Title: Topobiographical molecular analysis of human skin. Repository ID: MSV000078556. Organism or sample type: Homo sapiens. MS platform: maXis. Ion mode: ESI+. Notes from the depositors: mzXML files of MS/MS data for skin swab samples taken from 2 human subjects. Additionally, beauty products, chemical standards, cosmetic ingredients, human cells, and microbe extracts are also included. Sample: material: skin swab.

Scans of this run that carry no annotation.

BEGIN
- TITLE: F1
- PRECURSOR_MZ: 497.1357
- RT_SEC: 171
[432.273,97]
[426.087,102]
[369.112,89]
[350.224,89]
[343.096,309]
[337.104,126]
[333.194,93]
[326.106,118]
[325.094,110]
[297.162,89]
[251.133,93]
[199.060,374]
[191.073,89]
[186.064,97]
[182.053,313]
[181.049,999]
[167.073,106]
[155.087,97]
[153.055,203]
[151.034,146]
[140.044,122]
[127.039,102]
[115.051,93]
[110.038,138]
[108.091,85]
[104.104,89]
[103.072,126]
[97.033,97]
END

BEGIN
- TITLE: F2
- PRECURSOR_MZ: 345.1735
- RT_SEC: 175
[327.155,46]
[325.094,31]
[321.105,24]
[309.204,22]
[299.094,30]
[295.127,30]
[283.112,22]
[263.103,23]
[235.121,25]
[207.045,22]
[203.109,26]
[201.168,22]
[186.119,90]
[185.115,999]
[182.051,22]
[181.048,56]
[164.077,37]
[163.076,179]
[153.057,25]
[151.075,22]
[147.082,23]
[145.060,39]
[137.059,196]
[133.064,65]
[131.051,47]
[122.038,33]
[107.049,30]
[105.030,28]
END

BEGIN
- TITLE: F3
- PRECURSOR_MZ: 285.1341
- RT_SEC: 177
[283.150,481]
[283.118,553]
[279.055,553]
[271.145,428]
[267.120,999]
[261.242,820]
[261.045,410]
[250.088,392]
[245.066,428]
[243.232,428]
[239.078,392]
[233.212,428]
[229.144,392]
[225.105,481]
[213.113,374]
[209.123,392]
[174.000,410]
[171.111,392]
[169.135,463]
[169.081,392]
[165.094,428]
[137.129,410]
[136.005,374]
[135.116,606]
[130.064,374]
[125.099,410]
[122.060,374]
[117.088,410]
END

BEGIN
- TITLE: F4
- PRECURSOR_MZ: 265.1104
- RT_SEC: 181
[263.128,656]
[249.146,597]
[248.108,411]
[229.147,215]
[217.089,441]
[209.114,235]
[208.840,215]
[207.102,215]
[205.084,999]
[204.777,215]
[203.072,245]
[196.072,215]
[191.071,225]
[190.064,578]
[173.061,568]
[164.113,255]
[149.131,206]
[147.043,509]
[146.037,206]
[145.064,313]
[137.092,206]
[131.057,235]
[126.048,215]
[115.052,294]
[109.101,274]
[106.042,225]
[97.063,284]
[91.054,284]
END

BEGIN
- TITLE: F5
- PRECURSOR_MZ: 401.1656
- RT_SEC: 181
[399.190,96]
[383.164,289]
[382.731,74]
[360.195,90]
[352.126,87]
[351.207,93]
[308.680,122]
[284.156,74]
[277.093,77]
[271.112,90]
[269.102,74]
[245.110,96]
[212.097,173]
[211.095,999]
[199.093,80]
[191.073,74]
[186.075,77]
[185.121,71]
[169.014,80]
[167.094,74]
[161.064,87]
[156.089,80]
[127.072,71]
[123.042,71]
[116.964,71]
[115.058,96]
[113.070,71]
[107.053,71]
END

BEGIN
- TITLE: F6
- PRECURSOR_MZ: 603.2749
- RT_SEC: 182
[417.160,102]
[416.170,154]
[415.164,999]
[407.153,77]
[405.214,88]
[384.693,77]
[381.351,77]
[376.135,80]
[318.183,77]
[308.148,80]
[291.157,88]
[269.194,77]
[265.135,80]
[263.082,223]
[245.072,300]
[235.071,91]
[229.065,91]
[227.057,304]
[211.090,77]
[209.048,161]
[205.087,102]
[197.089,84]
[191.076,77]
[181.067,84]
[161.134,73]
[135.118,77]
[134.090,91]
[107.045,73]
END

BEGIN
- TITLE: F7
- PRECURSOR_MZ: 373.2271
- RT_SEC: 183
[337.176,136]
[320.048,80]
[243.129,94]
[237.155,84]
[233.067,77]
[229.065,87]
[225.155,104]
[212.172,139]
[211.169,999]
[194.164,108]
[193.160,519]
[191.142,101]
[185.113,77]
[179.062,87]
[175.148,139]
[166.996,77]
[165.016,84]
[151.158,84]
[137.097,136]
[135.117,292]
[133.101,111]
[125.099,77]
[119.087,90]
[116.118,84]
[110.106,84]
[109.103,240]
[105.072,77]
[95.085,157]
END

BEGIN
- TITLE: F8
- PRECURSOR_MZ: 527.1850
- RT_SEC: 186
[527.187,115]
[510.023,92]
[507.261,92]
[453.159,85]
[381.064,85]
[371.070,85]
[344.112,152]
[343.103,137]
[336.206,96]
[326.096,115]
[316.289,89]
[283.152,115]
[283.080,92]
[256.087,107]
[215.185,81]
[202.080,89]
[199.063,111]
[198.061,85]
[185.079,440]
[182.053,81]
[181.049,999]
[170.064,115]
[162.062,85]
[153.056,255]
[137.062,89]
[127.066,89]
[125.060,152]
[110.038,148]
END

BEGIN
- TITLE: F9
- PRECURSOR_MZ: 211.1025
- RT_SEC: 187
[209.153,61]
[209.041,58]
[195.107,58]
[193.121,73]
[191.109,67]
[177.045,103]
[171.106,85]
[167.070,58]
[161.043,67]
[150.061,273]
[149.093,85]
[149.061,999]
[145.100,42]
[131.086,73]
[105.033,778]
[103.978,67]
[95.086,79]
END

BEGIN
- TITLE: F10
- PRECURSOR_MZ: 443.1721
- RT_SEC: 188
[441.282,62]
[441.202,91]
[427.095,65]
[401.290,62]
[397.733,69]
[347.220,62]
[339.116,55]
[271.060,62]
[269.096,62]
[244.199,65]
[235.126,62]
[234.080,186]
[233.078,999]
[229.075,65]
[221.139,127]
[207.065,75]
[195.126,62]
[183.068,85]
[181.123,62]
[179.104,62]
[167.104,78]
[165.088,75]
[129.052,85]
[121.067,78]
[107.049,69]
END

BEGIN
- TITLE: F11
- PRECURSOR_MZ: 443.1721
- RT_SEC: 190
[440.472,70]
[423.244,77]
[391.204,64]
[364.103,64]
[363.125,74]
[320.062,70]
[319.149,70]
[303.089,74]
[279.069,77]
[278.090,64]
[240.131,67]
[235.103,70]
[235.079,97]
[234.142,64]
[234.080,218]
[233.078,999]
[233.045,67]
[230.066,67]
[208.107,97]
[202.097,64]
[197.123,74]
[191.104,64]
[185.078,67]
[175.100,101]
[165.090,87]
[137.064,94]
[119.013,70]
[105.037,77]
END

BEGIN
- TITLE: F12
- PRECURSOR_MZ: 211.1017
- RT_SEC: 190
[209.153,57]
[209.107,55]
[209.075,55]
[193.116,38]
[192.147,66]
[189.100,74]
[162.008,66]
[151.104,57]
[151.074,55]
[150.062,150]
[150.031,66]
[149.059,999]
[145.102,60]
[138.048,60]
[131.078,47]
[123.117,96]
[106.035,57]
[105.034,465]
[95.049,52]
END

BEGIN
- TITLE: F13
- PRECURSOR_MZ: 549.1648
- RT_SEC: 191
[549.158,999]
[541.285,73]
[534.130,70]
[526.995,97]
[505.418,94]
[492.715,70]
[371.082,70]
[365.147,84]
[351.229,73]
[338.103,125]
[337.160,77]
[337.105,306]
[331.976,70]
[295.091,77]
[293.080,70]
[267.155,87]
[249.150,115]
[245.936,87]
[239.155,77]
[233.081,205]
[223.093,80]
[182.051,90]
[161.091,87]
[155.980,70]
[144.100,87]
[123.079,70]
[107.072,90]
[103.039,77]
END

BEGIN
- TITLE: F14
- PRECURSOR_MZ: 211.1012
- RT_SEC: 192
[209.067,52]
[195.107,39]
[171.085,43]
[169.053,41]
[165.054,39]
[164.111,35]
[150.062,142]
[149.059,999]
[149.022,39]
[135.118,54]
[109.099,39]
[109.060,39]
[106.037,124]
[105.034,776]
[98.969,47]
END

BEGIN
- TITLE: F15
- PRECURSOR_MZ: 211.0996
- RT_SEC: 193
[209.107,25]
[209.078,31]
[206.028,31]
[181.035,20]
[169.099,24]
[153.091,20]
[151.069,17]
[150.064,123]
[149.060,999]
[145.016,21]
[143.998,34]
[135.081,24]
[133.104,27]
[121.069,20]
[115.056,20]
[107.088,39]
[106.037,69]
[105.033,386]
END

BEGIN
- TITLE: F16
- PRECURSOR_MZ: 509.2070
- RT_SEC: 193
[477.187,73]
[475.291,87]
[390.200,84]
[343.100,202]
[331.227,77]
[325.087,195]
[323.182,73]
[299.142,84]
[293.182,77]
[286.070,87]
[257.119,70]
[249.079,70]
[242.085,87]
[239.183,70]
[215.025,73]
[205.985,73]
[199.060,216]
[184.870,84]
[182.053,191]
[181.050,999]
[177.055,84]
[169.055,77]
[155.077,70]
[154.946,90]
[149.076,101]
[138.025,125]
[95.051,84]
[95.011,84]
END

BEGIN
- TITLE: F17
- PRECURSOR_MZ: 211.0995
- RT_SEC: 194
[196.978,64]
[195.104,53]
[191.106,36]
[182.104,53]
[177.048,53]
[175.116,72]
[173.130,58]
[163.116,53]
[153.088,67]
[153.051,61]
[151.154,64]
[151.068,61]
[150.063,142]
[149.059,999]
[137.976,58]
[133.102,55]
[129.057,61]
[123.042,64]
[118.050,69]
[107.086,55]
[106.039,69]
[105.034,560]
[99.076,83]
END

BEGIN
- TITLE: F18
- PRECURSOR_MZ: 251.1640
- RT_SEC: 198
[251.161,999]
[249.144,287]
[249.106,142]
[235.092,57]
[234.995,55]
[234.060,66]
[231.056,77]
[230.050,79]
[205.078,60]
[203.138,57]
[193.126,60]
[191.178,57]
[181.120,68]
[175.042,74]
[163.068,55]
[162.080,57]
[161.094,60]
[155.027,55]
[152.106,71]
[137.055,63]
[136.012,60]
[133.972,85]
[117.993,55]
[117.092,63]
[109.099,52]
[99.983,52]
[99.078,57]
[97.101,52]
END

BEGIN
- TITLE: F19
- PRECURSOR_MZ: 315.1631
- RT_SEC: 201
[313.159,118]
[297.148,101]
[293.148,113]
[280.141,302]
[279.136,999]
[251.107,105]
[237.089,143]
[227.127,143]
[225.092,269]
[220.086,139]
[211.072,273]
[195.082,97]
[189.109,101]
[183.107,105]
[183.082,105]
[178.128,105]
[173.096,122]
[164.062,101]
[154.076,97]
[149.058,155]
[145.065,118]
[145.049,105]
[133.059,105]
[133.026,97]
[123.046,101]
[121.063,92]
[107.049,403]
[105.034,168]
END

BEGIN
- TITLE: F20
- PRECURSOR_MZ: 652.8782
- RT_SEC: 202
[651.192,390]
[650.892,999]
[650.391,951]
[644.872,475]
[644.351,378]
[642.395,426]
[641.911,475]
[641.875,889]
[633.342,317]
[562.932,317]
[546.817,292]
[481.262,560]
[476.257,329]
[438.238,378]
[437.238,317]
[365.200,280]
[347.187,305]
[347.146,280]
[340.154,292]
[339.180,317]
[337.104,353]
[329.120,305]
[283.172,487]
[259.090,292]
[247.128,292]
[217.107,353]
[177.109,268]
[133.083,426]
END

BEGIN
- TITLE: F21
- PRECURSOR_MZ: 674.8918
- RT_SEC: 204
[674.890,999]
[672.909,440]
[672.416,392]
[672.208,132]
[666.870,207]
[666.369,207]
[664.903,154]
[663.893,167]
[655.885,106]
[612.818,119]
[437.225,101]
[377.159,110]
[362.125,176]
[344.124,158]
[343.100,299]
[313.098,255]
[305.167,114]
[261.081,119]
[243.135,110]
[181.053,207]
[163.073,167]
[152.904,136]
[152.041,167]
[151.040,453]
[133.087,158]
[131.072,163]
[112.045,114]
[111.048,110]
END

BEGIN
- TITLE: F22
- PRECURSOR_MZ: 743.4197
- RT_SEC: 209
[743.409,999]
[741.916,191]
[741.423,235]
[741.357,81]
[740.920,326]
[740.206,94]
[732.935,75]
[639.316,78]
[576.098,75]
[534.580,75]
[530.611,72]
[481.264,91]
[446.173,85]
[417.248,72]
[349.188,75]
[338.108,75]
[336.188,78]
[327.147,75]
[325.158,72]
[282.213,69]
[261.142,69]
[251.170,72]
[249.150,78]
[216.093,78]
[201.120,69]
[199.090,69]
[178.106,97]
[119.050,69]
END

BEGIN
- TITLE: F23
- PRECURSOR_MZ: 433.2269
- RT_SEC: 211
[413.270,109]
[412.692,71]
[380.249,71]
[379.192,212]
[377.227,71]
[362.177,147]
[361.182,344]
[350.178,94]
[349.183,250]
[333.185,112]
[319.164,94]
[309.176,106]
[308.173,350]
[307.168,999]
[275.176,71]
[239.091,162]
[213.129,94]
[205.082,73]
[192.076,71]
[189.127,76]
[187.112,270]
[173.091,94]
[165.080,82]
[159.080,162]
[147.078,97]
[131.050,247]
[107.048,535]
[105.071,115]
END

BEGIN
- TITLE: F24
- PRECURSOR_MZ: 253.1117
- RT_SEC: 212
[251.158,461]
[251.128,294]
[251.091,282]
[219.137,307]
[212.038,320]
[179.082,282]
[178.098,358]
[178.014,307]
[177.101,294]
[172.044,922]
[171.054,781]
[170.047,819]
[159.158,423]
[156.067,294]
[155.015,781]
[154.024,448]
[153.019,999]
[142.135,423]
[141.078,320]
[139.038,320]
[135.077,294]
[128.023,461]
[125.104,640]
[121.095,294]
[110.999,461]
[101.092,269]
[98.099,282]
[97.064,346]
END

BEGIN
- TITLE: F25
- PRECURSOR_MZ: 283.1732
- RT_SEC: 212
[283.174,150]
[281.139,80]
[265.252,46]
[259.109,51]
[214.122,51]
[207.076,49]
[205.191,44]
[201.047,46]
[198.056,46]
[197.044,51]
[195.176,46]
[194.069,46]
[191.134,46]
[190.123,44]
[189.126,256]
[171.145,51]
[153.130,51]
[147.081,144]
[145.099,51]
[135.115,72]
[133.066,152]
[132.056,53]
[121.105,51]
[121.069,99]
[117.064,46]
[111.121,44]
[108.052,192]
[107.049,999]
END

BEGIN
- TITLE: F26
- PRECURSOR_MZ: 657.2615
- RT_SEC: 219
[642.219,88]
[532.188,88]
[415.133,130]
[396.208,88]
[393.052,88]
[353.255,96]
[343.101,551]
[339.159,92]
[325.099,145]
[299.183,88]
[299.080,88]
[297.150,103]
[283.078,138]
[254.141,92]
[235.099,107]
[208.133,107]
[207.108,100]
[199.058,207]
[193.982,92]
[188.106,88]
[182.053,130]
[181.048,999]
[177.116,88]
[155.975,96]
[140.047,107]
[117.067,103]
[107.047,130]
[101.059,96]
END

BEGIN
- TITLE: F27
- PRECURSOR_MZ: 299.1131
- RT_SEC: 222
[299.109,999]
[297.148,73]
[283.162,37]
[281.150,65]
[277.103,33]
[275.264,62]
[271.082,36]
[258.247,76]
[257.246,213]
[253.071,35]
[245.153,35]
[239.239,141]
[233.109,36]
[225.033,36]
[223.136,50]
[221.223,48]
[211.053,33]
[207.093,35]
[199.076,37]
[184.065,37]
[173.130,33]
[166.009,36]
[153.029,35]
[131.111,36]
[131.082,35]
[125.097,40]
[121.043,37]
[115.081,36]
END

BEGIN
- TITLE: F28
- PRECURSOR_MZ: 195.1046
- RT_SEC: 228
[193.158,63]
[184.097,60]
[182.021,79]
[180.028,60]
[178.994,63]
[177.089,51]
[167.104,60]
[153.125,60]
[153.090,76]
[150.128,63]
[137.092,66]
[136.116,70]
[135.118,63]
[134.966,60]
[130.005,63]
[123.044,205]
[119.084,85]
[118.032,70]
[108.090,76]
[106.038,215]
[105.034,999]
[98.975,79]
END

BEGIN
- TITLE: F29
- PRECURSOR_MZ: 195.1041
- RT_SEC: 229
[193.161,42]
[193.115,45]
[186.927,56]
[177.089,87]
[176.154,49]
[175.154,51]
[160.985,42]
[159.114,45]
[159.084,45]
[155.987,45]
[149.095,51]
[147.118,53]
[137.094,56]
[137.043,49]
[135.118,116]
[125.021,49]
[123.121,38]
[123.042,176]
[107.082,49]
[106.037,125]
[105.071,45]
[105.033,999]
[91.053,45]
END

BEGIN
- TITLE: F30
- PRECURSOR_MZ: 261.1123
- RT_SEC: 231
[261.110,999]
[259.161,54]
[237.173,59]
[237.087,54]
[227.166,54]
[221.108,59]
[218.123,56]
[205.190,68]
[203.107,119]
[203.028,54]
[198.000,54]
[173.091,59]
[151.122,62]
[150.065,68]
[143.995,59]
[142.043,71]
[140.046,71]
END

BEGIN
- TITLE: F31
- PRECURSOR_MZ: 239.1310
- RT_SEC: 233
[239.127,96]
[237.109,111]
[235.068,57]
[213.924,72]
[210.149,57]
[196.122,51]
[195.071,78]
[194.147,63]
[193.165,60]
[166.994,69]
[164.078,129]
[163.075,999]
[160.091,63]
[159.111,60]
[157.990,60]
[145.107,60]
[143.109,75]
[109.097,75]
[105.034,359]
[105.004,57]
[95.092,72]
[95.049,57]
END

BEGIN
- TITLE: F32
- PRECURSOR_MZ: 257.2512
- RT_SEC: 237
[257.248,125]
[255.135,51]
[238.215,45]
[219.214,51]
[205.098,65]
[199.983,49]
[195.135,56]
[188.180,51]
[181.155,47]
[164.080,132]
[163.075,999]
[160.081,45]
[159.139,45]
[147.041,51]
[145.121,45]
[139.112,80]
[131.104,42]
[129.091,56]
[127.090,45]
[126.102,49]
[119.091,51]
[117.089,47]
[115.078,54]
[112.121,47]
[106.035,47]
[105.034,308]
[103.076,47]
[98.066,42]
END

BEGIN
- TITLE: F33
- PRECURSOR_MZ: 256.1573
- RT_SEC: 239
[239.131,47]
[237.149,33]
[219.210,26]
[215.197,29]
[201.163,27]
[187.168,29]
[185.152,27]
[179.037,33]
[178.163,34]
[165.159,29]
[164.079,203]
[163.149,47]
[163.075,999]
[157.121,27]
[149.061,27]
[147.939,29]
[137.127,27]
[135.121,29]
[125.095,23]
[117.094,33]
[115.075,37]
[109.107,34]
[107.084,30]
[106.074,26]
[106.036,44]
[105.034,189]
[104.061,29]
[101.099,38]
END

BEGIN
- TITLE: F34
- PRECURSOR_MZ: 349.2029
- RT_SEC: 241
[347.190,509]
[333.198,999]
[332.197,372]
[329.131,431]
[315.165,274]
[313.185,411]
[313.153,372]
[310.664,431]
[293.219,509]
[291.153,392]
[277.235,372]
[277.208,431]
[261.930,372]
[251.107,529]
[242.026,372]
[229.153,411]
[226.015,431]
[221.116,470]
[198.117,450]
[183.098,372]
[144.095,470]
[134.094,392]
[127.057,470]
[113.098,470]
END

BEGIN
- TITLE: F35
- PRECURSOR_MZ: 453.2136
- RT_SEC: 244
[453.209,999]
[451.263,940]
[439.292,195]
[437.306,178]
[433.202,677]
[382.124,195]
[341.256,186]
[311.204,169]
[309.168,322]
[303.037,186]
[283.159,169]
[269.086,220]
[267.081,169]
[265.148,178]
[253.112,212]
[231.089,186]
[229.108,178]
[225.108,169]
[213.156,212]
[213.044,169]
[210.071,186]
[190.094,169]
[183.028,169]
[159.031,186]
[155.062,169]
[147.084,178]
[122.036,161]
[101.057,161]
END

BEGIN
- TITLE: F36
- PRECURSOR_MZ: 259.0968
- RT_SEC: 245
[259.098,921]
[257.247,999]
[257.180,209]
[257.085,156]
[221.214,217]
[217.074,174]
[202.168,200]
[201.177,182]
[197.106,209]
[181.129,174]
[173.151,191]
[167.146,113]
[165.082,226]
[164.081,182]
[163.071,209]
[159.142,165]
[145.085,174]
[117.091,182]
[104.079,165]
END

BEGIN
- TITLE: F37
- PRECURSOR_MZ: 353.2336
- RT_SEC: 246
[353.230,999]
[351.210,430]
[334.208,54]
[333.208,51]
[330.073,65]
[322.107,68]
[319.220,43]
[306.811,54]
[297.168,51]
[260.013,51]
[257.094,62]
[248.139,51]
[243.178,79]
[224.050,51]
[214.023,51]
[187.107,51]
[178.104,57]
[167.110,51]
[147.121,57]
[135.121,51]
[131.082,51]
[128.928,68]
[104.069,51]
[95.084,57]
END

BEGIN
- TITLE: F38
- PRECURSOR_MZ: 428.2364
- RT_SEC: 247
[428.236,999]
[426.260,137]
[426.221,176]
[425.245,142]
[410.260,113]
[390.296,142]
[387.211,147]
[378.240,103]
[369.193,117]
[353.237,103]
[348.140,122]
[341.234,93]
[295.197,108]
[295.153,122]
[287.081,117]
[267.159,152]
[267.123,103]
[261.117,122]
[239.131,108]
[221.190,122]
[217.091,93]
[200.199,98]
[181.075,103]
[173.117,98]
[165.054,103]
[153.088,103]
[119.017,93]
[118.086,103]
END

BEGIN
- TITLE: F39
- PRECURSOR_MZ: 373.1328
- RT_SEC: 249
[373.128,999]
[371.266,71]
[353.195,68]
[352.669,81]
[350.194,81]
[343.083,188]
[329.196,68]
[328.061,78]
[327.044,101]
[309.173,68]
[299.041,84]
[270.055,71]
[268.978,81]
[253.052,71]
[231.001,68]
[193.077,101]
[185.121,68]
[179.001,78]
[178.954,68]
[177.042,71]
[159.116,68]
[157.099,65]
[153.020,188]
[149.054,65]
[137.062,88]
[129.059,65]
[125.057,71]
[122.029,71]
END

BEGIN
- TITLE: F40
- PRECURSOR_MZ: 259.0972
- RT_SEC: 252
[259.093,999]
[257.249,185]
[257.221,39]
[237.146,46]
[230.165,44]
[223.066,41]
[219.208,39]
[216.962,39]
[189.166,44]
[189.018,48]
[185.156,39]
[183.015,41]
[176.104,52]
[175.988,41]
[164.088,44]
[163.038,58]
[153.142,52]
[153.091,56]
[145.124,39]
[140.114,50]
[137.097,52]
[137.027,48]
[129.086,41]
[129.057,41]
[121.098,37]
[117.097,56]
[109.066,46]
[103.074,52]
END

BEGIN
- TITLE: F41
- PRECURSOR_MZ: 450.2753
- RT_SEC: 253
[436.155,59]
[415.232,662]
[409.079,61]
[397.313,59]
[397.225,203]
[369.177,64]
[349.172,59]
[295.095,57]
[261.101,87]
[247.142,57]
[246.140,144]
[245.138,999]
[228.133,90]
[227.127,549]
[227.060,54]
[209.114,85]
[195.101,59]
[191.038,54]
[189.112,85]
[184.170,54]
[178.025,52]
[171.107,115]
[136.081,61]
[135.081,52]
[131.047,52]
[121.041,59]
[119.087,59]
[105.069,97]
END

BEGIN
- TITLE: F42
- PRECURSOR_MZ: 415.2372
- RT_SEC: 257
[415.231,999]
[413.259,42]
[413.189,54]
[399.240,63]
[398.226,59]
[397.222,180]
[381.231,44]
[377.285,44]
[362.273,42]
[349.086,47]
[317.106,44]
[314.055,40]
[300.144,42]
[255.147,52]
[236.167,44]
[228.126,107]
[227.125,364]
[209.103,44]
[189.109,192]
[172.104,105]
[171.104,200]
[165.093,42]
[163.139,40]
[125.096,130]
[123.046,42]
[109.066,39]
[107.083,66]
[97.101,45]
END

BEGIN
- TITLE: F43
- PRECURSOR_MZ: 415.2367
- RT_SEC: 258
[415.232,999]
[413.222,61]
[398.225,70]
[397.220,86]
[391.139,51]
[383.217,48]
[381.142,44]
[379.241,67]
[361.235,44]
[339.107,51]
[331.222,53]
[324.255,61]
[303.193,48]
[261.117,44]
[237.078,44]
[229.141,55]
[228.136,65]
[227.127,510]
[214.145,48]
[190.116,42]
[189.111,152]
[171.098,137]
[167.109,44]
[163.111,42]
[156.079,53]
[153.088,46]
[125.094,84]
[105.067,74]
END

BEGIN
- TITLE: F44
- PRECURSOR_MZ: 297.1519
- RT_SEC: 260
[297.156,77]
[295.162,83]
[278.222,71]
[276.087,68]
[275.257,68]
[257.249,358]
[251.104,77]
[236.170,68]
[219.137,68]
[215.200,71]
[191.183,68]
[189.165,74]
[176.157,65]
[174.018,65]
[163.116,65]
[157.120,71]
[155.179,71]
[155.075,74]
[153.123,68]
[141.163,80]
[139.123,71]
[133.065,173]
[113.964,80]
[109.102,65]
[109.054,102]
[108.051,256]
[107.049,999]
[103.074,71]
END

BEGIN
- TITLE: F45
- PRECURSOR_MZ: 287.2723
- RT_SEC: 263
[287.270,903]
[285.277,91]
[275.926,65]
[275.140,57]
[270.243,70]
[258.112,57]
[249.095,57]
[247.244,60]
[247.131,88]
[237.181,57]
[227.219,325]
[226.217,999]
[209.067,57]
[189.121,60]
[189.073,57]
[181.156,60]
[155.105,62]
[144.088,57]
[137.057,55]
[132.108,75]
[131.111,62]
[129.088,120]
[122.106,57]
[117.088,83]
[115.056,55]
[109.104,62]
[103.078,83]
[97.062,55]
END

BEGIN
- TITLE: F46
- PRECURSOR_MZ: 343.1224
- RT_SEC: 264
[343.118,999]
[324.219,54]
[309.219,61]
[308.205,79]
[304.218,50]
[299.084,50]
[285.079,163]
[284.068,86]
[269.197,70]
[247.204,50]
[245.154,59]
[228.125,50]
[227.159,52]
[197.056,50]
[193.168,50]
[189.116,52]
[181.121,79]
[181.014,116]
[171.109,79]
[169.115,54]
[164.088,52]
[163.074,77]
[155.107,50]
[153.017,122]
[152.005,50]
[143.050,52]
[125.026,54]
[105.037,50]
END

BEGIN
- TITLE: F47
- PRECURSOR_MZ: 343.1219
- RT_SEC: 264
[343.118,999]
[341.285,54]
[328.220,34]
[328.094,45]
[313.073,129]
[285.072,45]
[284.069,30]
[249.182,39]
[243.065,23]
[242.059,36]
[238.099,22]
[228.119,29]
[214.065,39]
[211.130,40]
[205.192,22]
[199.023,22]
[189.112,22]
[185.043,25]
[182.116,34]
[181.012,24]
[171.101,35]
[163.074,60]
[153.019,84]
[137.057,22]
[135.044,30]
[133.074,25]
[125.025,39]
[105.030,21]
END

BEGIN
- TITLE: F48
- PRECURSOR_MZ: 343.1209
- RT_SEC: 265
[343.117,999]
[317.177,45]
[313.065,72]
[305.182,49]
[293.212,60]
[291.191,55]
[289.181,53]
[285.078,123]
[283.065,45]
[255.121,47]
[251.097,49]
[244.072,49]
[211.134,43]
[189.116,47]
[184.019,45]
[175.079,45]
[164.082,49]
[163.074,142]
[157.054,47]
[153.014,53]
[149.128,47]
[126.026,45]
[125.023,57]
[110.005,47]
[107.088,45]
[107.055,49]
[106.038,45]
[93.073,45]
END

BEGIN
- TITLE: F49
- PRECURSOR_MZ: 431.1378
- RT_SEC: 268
[431.134,999]
[429.254,43]
[416.108,58]
[401.086,85]
[395.276,54]
[388.144,48]
[386.063,43]
[385.060,75]
[377.276,48]
[369.067,36]
[358.064,65]
[357.059,69]
[344.042,35]
[341.066,69]
[340.056,75]
[330.079,50]
[329.076,59]
[328.090,42]
[327.083,35]
[325.032,58]
[302.067,42]
[288.057,35]
[287.052,98]
[274.087,46]
[239.128,46]
[227.075,55]
[191.095,38]
[185.115,42]
END

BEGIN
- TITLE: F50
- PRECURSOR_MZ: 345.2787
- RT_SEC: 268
[345.275,452]
[343.194,19]
[343.113,17]
[310.275,18]
[310.210,19]
[307.152,17]
[299.269,15]
[293.131,20]
[291.189,16]
[285.166,18]
[280.142,19]
[271.164,19]
[265.200,19]
[228.224,21]
[227.217,165]
[226.216,999]
[201.095,18]
[187.188,18]
[173.060,17]
[163.074,75]
[155.151,17]
[155.068,21]
[139.112,19]
[105.033,33]
[100.076,20]
[98.058,20]
END

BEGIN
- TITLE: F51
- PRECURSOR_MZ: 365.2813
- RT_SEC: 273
[365.276,999]
[363.183,67]
[350.659,43]
[327.216,43]
[321.198,39]
[318.258,39]
[308.269,63]
[307.268,159]
[296.120,48]
[291.197,39]
[290.136,39]
[289.188,41]
[277.182,44]
[262.214,168]
[258.195,41]
[250.012,39]
[240.232,81]
[222.058,41]
[215.167,39]
[212.087,44]
[190.127,41]
[175.148,44]
[171.111,44]
[167.086,48]
[147.113,52]
[126.052,120]
[125.099,41]
[117.088,41]
END
